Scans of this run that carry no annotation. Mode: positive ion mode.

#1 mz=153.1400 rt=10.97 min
(98.0571 | 5)
(153.1405 | 100)

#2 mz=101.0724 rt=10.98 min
(83.0854 | 6)
(98.0107 | 12)
(101.0716 | 100)

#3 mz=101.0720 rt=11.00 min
(89.0050 | 16)
(99.3730 | 12)
(101.0716 | 100)

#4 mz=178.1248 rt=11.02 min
(119.0523 | 13)
(153.9383 | 7)
(154.9615 | 7)
(162.0953 | 6)
(178.1249 | 100)

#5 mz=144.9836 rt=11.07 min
(85.0435 | 7)
(86.0998 | 7)
(88.0768 | 8)
(90.0153 | 5)
(101.0750 | 7)
(117.9794 | 6)
(121.9663 | 100)
(123.9678 | 8)
(131.9612 | 29)
(132.9672 | 6)
(144.9844 | 100)

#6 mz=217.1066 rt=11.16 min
(80.9492 | 12)
(122.0742 | 8)
(134.9351 | 10)
(171.9479 | 8)
(175.0910 | 8)
(182.0166 | 15)
(217.1071 | 100)

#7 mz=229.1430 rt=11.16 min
(119.9754 | 7)
(130.0880 | 8)
(132.0727 | 8)
(141.9866 | 6)
(150.0749 | 10)
(160.9921 | 8)
(161.0952 | 7)
(169.1830 | 7)
(169.9390 | 11)
(174.9929 | 8)
(182.9804 | 7)
(187.9837 | 6)
(189.0662 | 8)
(229.1437 | 100)

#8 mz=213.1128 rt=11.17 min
(116.9673 | 9)
(127.0341 | 10)
(130.0897 | 68)
(131.0875 | 10)
(153.1690 | 11)
(167.1399 | 9)
(170.1946 | 5)
(171.0539 | 9)
(177.0895 | 9)
(213.1131 | 100)

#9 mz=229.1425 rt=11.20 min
(129.9732 | 8)
(146.0743 | 10)
(158.9644 | 7)
(163.9414 | 10)
(163.9684 | 5)
(169.9700 | 9)
(182.9812 | 7)
(184.0945 | 14)
(184.8910 | 10)
(186.9805 | 10)
(189.1120 | 12)
(229.1435 | 100)

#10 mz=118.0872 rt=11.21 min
(76.9357 | 12)
(118.0881 | 100)

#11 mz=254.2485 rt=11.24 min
(168.1236 | 10)
(171.1199 | 11)
(184.8872 | 17)
(207.2116 | 10)
(212.2373 | 14)
(228.0032 | 10)
(231.9083 | 16)
(236.0543 | 8)
(254.2499 | 100)

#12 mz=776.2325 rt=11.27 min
(80.9494 | 35)
(207.0350 | 49)
(223.0626 | 66)
(225.0438 | 66)
(281.0518 | 50)
(285.0137 | 81)
(299.0611 | 62)
(355.0714 | 84)
(356.0674 | 50)
(371.1044 | 100)
(372.0894 | 32)
(445.1132 | 49)
(447.1098 | 40)
(503.1213 | 34)

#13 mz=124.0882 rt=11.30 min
(83.0623 | 2)
(98.9406 | 2)
(107.0593 | 2)
(124.0885 | 100)

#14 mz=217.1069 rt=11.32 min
(80.9475 | 14)
(132.0802 | 7)
(133.9307 | 4)
(135.9272 | 10)
(139.1483 | 13)
(192.9705 | 4)
(197.0318 | 5)
(217.1052 | 100)

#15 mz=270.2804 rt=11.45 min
(116.9866 | 9)
(185.1300 | 14)
(200.8621 | 8)
(221.9003 | 9)
(227.1998 | 7)
(231.9683 | 8)
(268.2632 | 5)
(270.2817 | 100)

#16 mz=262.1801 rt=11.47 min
(80.9524 | 9)
(90.9772 | 8)
(133.0594 | 6)
(161.0971 | 6)
(163.9391 | 9)
(177.1199 | 7)
(179.1069 | 7)
(184.8902 | 14)
(200.8549 | 4)
(209.8978 | 5)
(218.1632 | 8)
(246.0867 | 9)
(262.1824 | 100)

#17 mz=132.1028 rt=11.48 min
(86.0984 | 45)
(88.0034 | 17)
(89.0052 | 11)
(93.0007 | 8)
(97.9967 | 7)
(99.0089 | 8)
(106.0198 | 18)
(107.0098 | 12)
(110.0175 | 9)
(111.0227 | 38)
(111.1358 | 3)
(120.0249 | 14)
(121.9679 | 7)
(132.1034 | 100)

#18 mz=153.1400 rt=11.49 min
(110.0786 | 6)
(120.0449 | 4)
(124.0851 | 6)
(133.9749 | 3)
(135.0943 | 5)
(153.1394 | 100)

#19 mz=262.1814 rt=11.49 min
(80.9497 | 15)
(81.0666 | 11)
(99.0804 | 6)
(147.0773 | 8)
(189.0920 | 7)
(214.9969 | 11)
(228.8893 | 7)
(251.9088 | 6)
(262.1833 | 100)

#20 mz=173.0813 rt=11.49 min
(87.0435 | 10)
(126.0547 | 9)
(130.0861 | 18)
(173.0805 | 100)

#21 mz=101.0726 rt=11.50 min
(79.0009 | 4)
(96.9446 | 3)
(97.0109 | 3)
(101.0722 | 100)

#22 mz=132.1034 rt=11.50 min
(86.0982 | 64)
(88.0006 | 8)
(88.0777 | 5)
(98.0075 | 8)
(100.0169 | 7)
(107.0156 | 10)
(109.0216 | 7)
(110.0213 | 7)
(110.8892 | 5)
(111.0234 | 21)
(115.9603 | 6)
(121.9659 | 4)
(123.9618 | 4)
(132.1049 | 100)

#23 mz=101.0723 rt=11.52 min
(89.0037 | 7)
(98.0068 | 10)
(101.0728 | 100)

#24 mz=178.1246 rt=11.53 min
(110.0780 | 10)
(120.0531 | 13)
(135.9319 | 8)
(153.9359 | 10)
(162.0700 | 8)
(178.1236 | 100)

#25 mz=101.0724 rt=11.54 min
(94.0003 | 4)
(98.0120 | 16)
(99.0072 | 5)
(101.0709 | 100)

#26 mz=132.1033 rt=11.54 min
(86.0984 | 100)
(89.0357 | 10)
(97.0047 | 7)
(98.0075 | 10)
(111.0201 | 35)
(112.0214 | 10)
(121.9677 | 10)
(122.0231 | 10)
(132.1038 | 86)

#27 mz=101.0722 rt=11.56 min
(98.0097 | 5)
(101.0720 | 100)

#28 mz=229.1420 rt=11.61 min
(88.9819 | 8)
(119.9783 | 12)
(146.0982 | 11)
(148.0889 | 8)
(149.0684 | 10)
(151.0566 | 8)
(165.9637 | 15)
(171.1433 | 10)
(184.0581 | 9)
(186.9823 | 8)
(206.9272 | 9)
(211.0848 | 13)
(211.1319 | 10)
(229.1430 | 100)

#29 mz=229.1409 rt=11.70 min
(120.9772 | 7)
(129.9675 | 8)
(139.9890 | 7)
(148.0894 | 5)
(160.9740 | 7)
(163.9644 | 9)
(165.9573 | 7)
(172.0885 | 7)
(186.9804 | 5)
(187.1094 | 5)
(189.1159 | 10)
(201.9743 | 9)
(229.1425 | 100)

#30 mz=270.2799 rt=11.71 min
(84.0884 | 10)
(109.0690 | 8)
(121.0660 | 13)
(123.0863 | 12)
(125.0985 | 8)
(135.1207 | 12)
(147.1098 | 15)
(148.0874 | 6)
(240.2328 | 12)
(270.2835 | 100)

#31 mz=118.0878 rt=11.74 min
(76.9329 | 4)
(118.0876 | 100)

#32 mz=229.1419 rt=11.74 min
(109.1056 | 9)
(111.1273 | 4)
(130.0894 | 10)
(131.0578 | 8)
(149.0697 | 7)
(163.9689 | 8)
(188.9157 | 8)
(211.1282 | 8)
(212.2354 | 7)
(229.1423 | 100)

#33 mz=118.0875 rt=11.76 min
(76.9348 | 10)
(93.9557 | 6)
(107.0223 | 9)
(116.0724 | 7)
(118.0877 | 100)

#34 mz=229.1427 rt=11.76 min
(99.0794 | 8)
(107.0645 | 8)
(144.9632 | 8)
(163.9721 | 13)
(175.1443 | 8)
(181.9228 | 8)
(181.9743 | 11)
(184.8910 | 8)
(186.9800 | 13)
(187.1058 | 7)
(188.9837 | 12)
(201.1406 | 5)
(229.1421 | 100)

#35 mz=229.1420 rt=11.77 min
(80.9496 | 9)
(81.0694 | 9)
(101.0746 | 7)
(123.1163 | 7)
(133.9752 | 7)
(145.9583 | 14)
(148.0854 | 7)
(149.0811 | 10)
(169.1210 | 8)
(183.0636 | 8)
(188.0811 | 8)
(204.9905 | 8)
(211.1235 | 8)
(229.1429 | 100)

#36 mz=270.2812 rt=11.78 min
(123.0423 | 6)
(135.0047 | 15)
(136.0598 | 12)
(139.9976 | 7)
(142.0533 | 5)
(186.1105 | 5)
(188.9089 | 10)
(223.1766 | 10)
(230.1392 | 9)
(235.8996 | 8)
(241.9210 | 6)
(254.1485 | 9)
(270.2830 | 100)

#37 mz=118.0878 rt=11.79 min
(93.9596 | 6)
(107.0218 | 10)
(116.0331 | 8)
(118.0881 | 100)

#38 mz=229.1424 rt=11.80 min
(118.9696 | 20)
(119.9769 | 25)
(132.8586 | 12)
(148.0887 | 9)
(163.9651 | 21)
(167.0676 | 8)
(174.0249 | 8)
(181.9756 | 7)
(184.8861 | 11)
(186.9804 | 5)
(212.1714 | 9)
(229.1464 | 100)

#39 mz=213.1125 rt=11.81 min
(115.9806 | 12)
(130.0875 | 58)
(131.0917 | 15)
(145.0423 | 9)
(151.9789 | 14)
(170.1922 | 7)
(198.1052 | 12)
(213.1127 | 100)

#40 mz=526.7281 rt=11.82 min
(145.0917 | 15)
(146.9122 | 14)
(190.9015 | 100)
(203.0699 | 16)
(208.9135 | 21)
(253.1398 | 13)
(271.1326 | 13)
(281.0545 | 16)
(284.8209 | 18)
(313.0024 | 14)
(391.0967 | 15)
(481.4074 | 15)
(524.3154 | 12)
(524.8364 | 16)

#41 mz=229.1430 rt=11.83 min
(90.9775 | 4)
(119.9735 | 4)
(146.0723 | 5)
(159.9732 | 3)
(161.1117 | 4)
(163.9716 | 4)
(184.8913 | 3)
(186.9553 | 6)
(211.1281 | 17)
(214.2390 | 8)
(229.1429 | 100)

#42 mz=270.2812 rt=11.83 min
(84.0904 | 6)
(130.9266 | 8)
(135.0396 | 7)
(153.0542 | 7)
(163.9978 | 9)
(184.8885 | 7)
(242.1741 | 6)
(267.2721 | 7)
(270.2826 | 100)

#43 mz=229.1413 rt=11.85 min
(95.0784 | 7)
(95.0924 | 7)
(118.9674 | 9)
(142.9910 | 7)
(147.0783 | 7)
(148.0852 | 12)
(161.9688 | 8)
(169.1017 | 7)
(181.9727 | 13)
(184.8873 | 15)
(186.9781 | 15)
(202.8864 | 7)
(212.2131 | 7)
(229.1412 | 100)

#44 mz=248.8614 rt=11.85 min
(80.9489 | 13)
(107.0650 | 7)
(120.0814 | 4)
(124.0890 | 100)
(125.0907 | 8)
(144.9653 | 5)
(148.0854 | 4)
(165.1135 | 5)
(219.9721 | 5)
(247.1659 | 35)

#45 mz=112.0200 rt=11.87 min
(78.9995 | 31)
(88.0063 | 87)
(89.0046 | 77)
(97.0099 | 92)
(97.1182 | 18)
(98.0098 | 45)
(99.0049 | 13)
(100.0123 | 27)
(101.0111 | 11)
(106.0169 | 100)
(107.0133 | 34)
(109.0194 | 48)
(110.0366 | 7)
(112.0214 | 11)

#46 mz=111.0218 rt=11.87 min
(83.9967 | 11)
(88.0063 | 44)
(89.0053 | 18)
(97.0092 | 80)
(97.1335 | 15)
(98.0094 | 13)
(106.0145 | 100)
(107.0136 | 12)
(109.0169 | 10)

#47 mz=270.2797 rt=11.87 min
(83.0861 | 10)
(97.0690 | 12)
(101.0630 | 9)
(127.0741 | 10)
(133.0804 | 7)
(135.0074 | 8)
(158.9885 | 9)
(225.1125 | 9)
(248.9796 | 8)
(265.8834 | 5)
(270.2833 | 100)

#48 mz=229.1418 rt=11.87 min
(118.9658 | 5)
(119.9760 | 6)
(124.0896 | 10)
(134.9649 | 8)
(142.9895 | 6)
(145.9535 | 6)
(181.9779 | 12)
(185.1224 | 7)
(212.0643 | 5)
(229.1417 | 100)

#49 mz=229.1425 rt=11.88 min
(80.9535 | 7)
(84.0571 | 5)
(110.0607 | 6)
(119.9749 | 5)
(122.0415 | 6)
(129.9713 | 7)
(148.0905 | 9)
(163.9646 | 10)
(164.9697 | 15)
(184.8901 | 9)
(187.9877 | 9)
(190.9102 | 9)
(204.9929 | 6)
(229.1404 | 100)

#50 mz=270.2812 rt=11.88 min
(123.1186 | 18)
(147.1149 | 9)
(162.1038 | 8)
(172.1752 | 8)
(179.0690 | 10)
(227.2475 | 10)
(230.8831 | 7)
(242.1614 | 5)
(270.2826 | 100)

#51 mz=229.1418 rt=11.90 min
(116.9721 | 9)
(118.9607 | 9)
(119.9777 | 12)
(131.9707 | 9)
(147.0959 | 9)
(148.0869 | 15)
(162.9956 | 7)
(163.9089 | 10)
(181.9781 | 7)
(187.9856 | 6)
(190.8963 | 6)
(212.1686 | 6)
(214.9710 | 7)
(229.1412 | 100)

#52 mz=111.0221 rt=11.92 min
(78.9996 | 13)
(88.0055 | 63)
(97.0099 | 100)
(98.0102 | 23)
(98.0281 | 11)
(103.9311 | 14)
(104.1402 | 8)
(106.0151 | 54)

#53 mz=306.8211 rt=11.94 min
(80.9490 | 100)
(82.9472 | 43)
(107.9674 | 17)
(138.9060 | 41)
(184.8883 | 16)
(195.1087 | 18)
(208.9024 | 16)
(212.8815 | 19)
(224.9829 | 16)
(264.8969 | 16)
(304.9684 | 29)
(305.1561 | 58)
(305.2149 | 36)
(305.3155 | 25)

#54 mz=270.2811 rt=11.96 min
(80.9475 | 4)
(123.1163 | 7)
(128.1064 | 10)
(131.0324 | 10)
(135.0074 | 14)
(195.0776 | 6)
(219.9941 | 5)
(228.0422 | 11)
(232.9710 | 6)
(268.2454 | 6)
(270.2843 | 100)

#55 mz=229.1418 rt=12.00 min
(80.9523 | 9)
(97.0629 | 7)
(119.9778 | 5)
(130.0836 | 6)
(148.0883 | 7)
(149.0921 | 5)
(173.1100 | 5)
(181.9753 | 5)
(184.8912 | 9)
(186.0546 | 6)
(186.9814 | 17)
(189.0982 | 8)
(201.9749 | 9)
(229.1432 | 100)

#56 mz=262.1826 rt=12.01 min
(135.0023 | 6)
(161.1052 | 7)
(176.0559 | 6)
(179.1086 | 9)
(203.8970 | 8)
(220.8483 | 5)
(222.9835 | 8)
(230.8929 | 5)
(233.9006 | 6)
(238.0025 | 6)
(243.1335 | 9)
(245.1534 | 5)
(252.9111 | 5)
(262.1812 | 100)

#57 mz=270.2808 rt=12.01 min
(211.1320 | 7)
(214.1299 | 5)
(230.1446 | 7)
(231.1269 | 13)
(232.9805 | 5)
(257.1194 | 6)
(268.2638 | 7)
(270.2816 | 100)

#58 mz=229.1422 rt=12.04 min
(127.0476 | 4)
(142.9921 | 5)
(145.9438 | 5)
(145.9602 | 5)
(163.9645 | 10)
(167.1095 | 4)
(175.1544 | 5)
(182.9741 | 4)
(186.9863 | 10)
(187.9814 | 5)
(211.0924 | 5)
(211.1722 | 4)
(225.9245 | 5)
(229.1421 | 100)

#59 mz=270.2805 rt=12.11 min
(85.0937 | 11)
(123.0441 | 7)
(179.1450 | 9)
(230.0084 | 9)
(230.1373 | 9)
(231.1275 | 8)
(270.2833 | 100)

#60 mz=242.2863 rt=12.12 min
(98.0830 | 10)
(133.9746 | 14)
(148.9618 | 8)
(172.0601 | 7)
(182.8582 | 10)
(182.8944 | 7)
(184.0894 | 5)
(184.8919 | 13)
(185.0927 | 7)
(199.2311 | 6)
(201.7968 | 6)
(207.1004 | 6)
(223.1700 | 9)
(242.2871 | 100)

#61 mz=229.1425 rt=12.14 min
(107.9662 | 3)
(110.0987 | 6)
(123.1202 | 4)
(145.9552 | 13)
(163.0003 | 6)
(163.9682 | 15)
(169.0856 | 5)
(185.0266 | 6)
(187.0716 | 6)
(188.9071 | 11)
(204.9406 | 6)
(207.9912 | 7)
(211.1324 | 6)
(229.1448 | 100)

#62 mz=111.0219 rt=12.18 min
(74.9396 | 27)
(88.0058 | 100)
(97.0127 | 62)
(98.0097 | 26)
(100.0166 | 28)
(106.0143 | 59)

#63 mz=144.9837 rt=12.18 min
(115.9627 | 5)
(116.9706 | 5)
(121.9674 | 96)
(123.9656 | 8)
(126.0753 | 7)
(129.9746 | 3)
(131.9633 | 23)
(144.9841 | 100)

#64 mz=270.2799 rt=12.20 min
(147.1158 | 5)
(187.0957 | 8)
(212.2362 | 6)
(226.2528 | 6)
(227.2594 | 10)
(233.0455 | 6)
(270.2830 | 100)

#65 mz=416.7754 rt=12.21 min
(80.9488 | 100)
(190.8999 | 22)
(203.0317 | 8)
(209.0819 | 9)
(256.8301 | 8)
(265.0598 | 15)
(271.1741 | 9)
(280.1490 | 13)
(328.8184 | 10)
(373.1205 | 10)
(396.1717 | 12)
(414.9680 | 12)
(415.1901 | 14)
(415.2398 | 13)

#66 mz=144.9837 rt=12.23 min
(102.0770 | 6)
(103.0505 | 5)
(118.9846 | 5)
(121.9665 | 100)
(122.9693 | 5)
(131.9617 | 16)
(135.9799 | 3)
(144.9828 | 65)

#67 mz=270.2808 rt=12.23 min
(82.9447 | 6)
(169.9555 | 9)
(186.9839 | 8)
(189.1113 | 6)
(211.1009 | 8)
(212.1285 | 9)
(215.2375 | 4)
(226.2593 | 7)
(268.2603 | 7)
(270.2823 | 100)

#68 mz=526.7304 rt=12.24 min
(80.9474 | 31)
(132.9853 | 18)
(184.8917 | 25)
(190.9030 | 100)
(208.9158 | 34)
(227.0934 | 14)
(268.2722 | 16)
(298.9772 | 21)
(311.8938 | 13)
(361.1464 | 15)
(495.8359 | 15)
(524.3300 | 56)
(524.8414 | 26)
(525.2148 | 13)

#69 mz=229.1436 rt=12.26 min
(107.9644 | 4)
(117.9803 | 6)
(142.9995 | 4)
(146.0701 | 5)
(163.9661 | 5)
(171.1473 | 6)
(181.9822 | 4)
(211.1277 | 16)
(214.1218 | 6)
(229.1427 | 100)

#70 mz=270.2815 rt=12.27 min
(84.0939 | 14)
(124.0993 | 10)
(135.0065 | 8)
(187.1064 | 8)
(187.1545 | 5)
(226.2480 | 5)
(227.1761 | 8)
(227.2564 | 7)
(229.1343 | 3)
(236.0261 | 5)
(270.2820 | 100)

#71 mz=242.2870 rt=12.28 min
(83.0900 | 6)
(126.1367 | 8)
(161.9772 | 6)
(184.8911 | 12)
(210.8936 | 7)
(221.0867 | 5)
(233.8979 | 4)
(240.7502 | 7)
(242.2853 | 100)

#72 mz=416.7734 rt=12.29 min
(80.9492 | 100)
(82.9464 | 32)
(90.9790 | 16)
(140.0674 | 14)
(162.9910 | 12)
(163.9040 | 12)
(190.9049 | 15)
(221.9787 | 16)
(247.0387 | 20)
(259.1401 | 16)
(333.9785 | 13)
(414.2858 | 28)
(414.9093 | 14)
(415.0787 | 13)

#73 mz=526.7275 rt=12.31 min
(90.9777 | 18)
(113.0744 | 12)
(161.0246 | 18)
(188.9096 | 32)
(190.9031 | 100)
(191.9068 | 24)
(208.9088 | 12)
(209.9230 | 12)
(221.0088 | 12)
(223.8820 | 12)
(302.0342 | 12)
(355.8295 | 13)
(362.9053 | 15)
(524.3202 | 12)

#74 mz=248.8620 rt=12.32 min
(80.9486 | 29)
(82.9450 | 9)
(90.9779 | 6)
(98.9609 | 6)
(124.0884 | 100)
(125.0901 | 5)
(165.1094 | 5)
(190.0986 | 5)
(193.0927 | 8)
(199.0603 | 4)
(206.1475 | 12)
(206.9401 | 5)
(207.1530 | 4)
(247.1665 | 15)

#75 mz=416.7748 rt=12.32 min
(80.9490 | 100)
(82.9468 | 10)
(90.9798 | 16)
(113.0981 | 11)
(170.0255 | 14)
(190.9034 | 35)
(208.8217 | 12)
(222.1326 | 11)
(248.8654 | 10)
(272.1372 | 11)
(277.0427 | 14)
(359.2112 | 17)
(415.1772 | 25)
(415.2307 | 21)

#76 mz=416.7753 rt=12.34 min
(80.9482 | 100)
(82.9457 | 31)
(106.0172 | 12)
(134.9990 | 9)
(183.0626 | 11)
(189.0202 | 18)
(190.9040 | 46)
(236.9357 | 9)
(246.9892 | 13)
(248.8520 | 10)
(250.8649 | 11)
(253.1176 | 11)
(400.2150 | 13)
(415.2352 | 20)

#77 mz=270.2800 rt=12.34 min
(80.9505 | 6)
(140.1529 | 6)
(148.0950 | 17)
(176.0644 | 7)
(188.9059 | 8)
(201.0478 | 5)
(225.1142 | 12)
(270.2813 | 100)

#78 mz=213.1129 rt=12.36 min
(82.9456 | 10)
(130.0879 | 68)
(170.1113 | 9)
(194.9467 | 5)
(213.1144 | 100)

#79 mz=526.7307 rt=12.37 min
(181.9524 | 13)
(190.9043 | 100)
(191.0547 | 12)
(206.9180 | 18)
(237.1176 | 13)
(266.8451 | 11)
(268.2582 | 16)
(281.3069 | 16)
(301.7865 | 11)
(337.2895 | 14)
(339.1618 | 15)
(361.1373 | 16)
(509.3593 | 13)
(524.8404 | 12)

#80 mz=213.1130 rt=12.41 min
(95.0867 | 11)
(96.9206 | 8)
(111.0931 | 8)
(117.0485 | 9)
(130.0865 | 75)
(131.0918 | 5)
(131.9288 | 8)
(153.1704 | 7)
(172.0515 | 9)
(213.1141 | 100)

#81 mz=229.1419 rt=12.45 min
(90.9768 | 8)
(121.9733 | 6)
(141.9866 | 5)
(142.9950 | 8)
(148.0880 | 9)
(153.1362 | 5)
(163.9646 | 23)
(166.0629 | 7)
(181.9778 | 6)
(184.8866 | 5)
(186.1033 | 9)
(186.9818 | 6)
(186.9997 | 7)
(229.1410 | 100)

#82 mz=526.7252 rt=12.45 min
(140.0740 | 13)
(175.0347 | 10)
(188.0288 | 15)
(188.9061 | 17)
(188.9670 | 11)
(190.9023 | 100)
(191.9009 | 9)
(198.8673 | 20)
(221.0517 | 11)
(253.0424 | 10)
(328.2025 | 10)
(401.2001 | 11)
(488.7184 | 10)
(523.5990 | 14)

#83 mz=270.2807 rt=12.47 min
(82.9445 | 8)
(125.1247 | 5)
(134.9976 | 9)
(176.1340 | 10)
(183.0620 | 6)
(227.1370 | 12)
(233.0237 | 10)
(242.9802 | 7)
(268.2675 | 15)
(270.2827 | 100)

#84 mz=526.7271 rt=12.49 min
(80.9521 | 21)
(82.9468 | 9)
(95.0842 | 10)
(140.9021 | 17)
(143.0038 | 15)
(187.9110 | 11)
(188.9081 | 12)
(190.9044 | 100)
(196.1230 | 15)
(208.9043 | 20)
(293.8269 | 12)
(367.1689 | 11)
(524.3591 | 30)
(525.0175 | 11)

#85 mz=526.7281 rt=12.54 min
(133.1047 | 12)
(140.9070 | 10)
(190.8538 | 10)
(190.9036 | 100)
(191.9028 | 18)
(208.9195 | 34)
(231.0912 | 10)
(277.1402 | 10)
(287.6920 | 15)
(322.8821 | 11)
(333.2134 | 12)
(338.1679 | 11)
(524.3275 | 12)
(524.8293 | 22)

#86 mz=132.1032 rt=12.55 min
(86.0982 | 100)
(89.0058 | 26)
(97.0106 | 47)
(106.0152 | 23)
(111.0238 | 58)
(112.0191 | 26)
(115.9620 | 25)
(121.9678 | 70)
(123.9686 | 25)
(132.1020 | 99)

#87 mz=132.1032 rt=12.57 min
(86.0982 | 100)
(88.0042 | 12)
(97.0106 | 27)
(109.0195 | 15)
(111.0204 | 10)
(115.9657 | 10)
(120.0285 | 10)
(121.9702 | 8)
(132.1045 | 48)

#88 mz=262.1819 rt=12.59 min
(90.9754 | 8)
(120.0837 | 7)
(152.9879 | 11)
(170.1152 | 9)
(170.9653 | 10)
(190.0511 | 7)
(200.8697 | 5)
(218.1566 | 10)
(221.1384 | 7)
(222.9782 | 6)
(228.1430 | 5)
(236.8945 | 5)
(246.1346 | 11)
(262.1826 | 100)

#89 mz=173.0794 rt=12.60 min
(127.9697 | 8)
(130.0662 | 10)
(131.0814 | 8)
(150.9787 | 5)
(151.9361 | 8)
(173.0788 | 100)

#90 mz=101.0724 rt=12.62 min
(82.9858 | 2)
(101.0723 | 100)

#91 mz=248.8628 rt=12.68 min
(80.9491 | 100)
(95.0435 | 6)
(124.0883 | 85)
(125.0879 | 15)
(137.0090 | 7)
(165.1160 | 13)
(181.9449 | 6)
(189.1172 | 6)
(190.9905 | 9)
(208.2136 | 5)
(232.0302 | 6)
(247.0930 | 6)
(247.1109 | 6)
(247.1675 | 21)

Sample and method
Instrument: maXis
Run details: run type: pooled QC
Title: CalTech murine model autism study
